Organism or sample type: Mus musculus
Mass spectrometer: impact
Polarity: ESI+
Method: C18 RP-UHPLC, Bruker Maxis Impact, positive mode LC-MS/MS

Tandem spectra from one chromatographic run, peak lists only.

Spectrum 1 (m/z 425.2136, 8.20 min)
* 325.2171:1.000
* 326.2189:0.238
* 425.2152:0.115
* 338.0963:0.090
* 340.0952:0.075
* 339.0920:0.050
* 365.1925:0.049
* 269.1548:0.027
* 309.1799:0.026
* 327.2184:0.024
* 341.1038:0.023
* 359.0870:0.022
* 360.0598:0.022
* 369.1521:0.022

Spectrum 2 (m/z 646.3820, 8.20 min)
* 217.1223:1.000
* 325.2164:0.835
* 261.1486:0.504
* 326.2198:0.192
* 161.0598:0.151
* 218.1248:0.143
* 262.1509:0.072
* 367.2282:0.068
* 175.1120:0.054
* 177.0901:0.050
* 205.0851:0.034
* 391.2250:0.029
* 269.1519:0.025
* 219.1299:0.022

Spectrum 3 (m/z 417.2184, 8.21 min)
* 325.2174:1.000
* 326.2204:0.206
* 116.9862:0.036
* 327.2248:0.034
* 98.9763:0.028
* 309.1832:0.025
* 134.9938:0.020

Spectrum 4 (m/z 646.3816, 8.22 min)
* 217.1224:1.000
* 325.2165:0.941
* 261.1485:0.604
* 326.2181:0.234
* 161.0586:0.220
* 218.1244:0.160
* 262.1516:0.078
* 177.0927:0.066
* 175.1107:0.054
* 367.2292:0.053
* 391.2279:0.045
* 327.2226:0.040
* 269.1526:0.037
* 205.0880:0.035

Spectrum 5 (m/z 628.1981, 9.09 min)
* 355.0718:1.000
* 299.0607:0.569
* 223.0637:0.548
* 356.0714:0.367
* 285.0110:0.339
* 225.0439:0.299
* 357.0694:0.290
* 371.1021:0.262
* 359.0294:0.256
* 429.0910:0.186
* 300.0632:0.182
* 281.0505:0.156
* 372.1008:0.118
* 224.0681:0.117

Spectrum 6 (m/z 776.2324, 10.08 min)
* 355.0704:1.000
* 359.0300:0.547
* 299.0620:0.545
* 356.0704:0.402
* 223.0626:0.359
* 429.0842:0.283
* 371.1019:0.280
* 285.0098:0.261
* 357.0697:0.235
* 360.0296:0.165
* 372.1005:0.161
* 225.0439:0.121
* 281.0545:0.120
* 341.0175:0.113
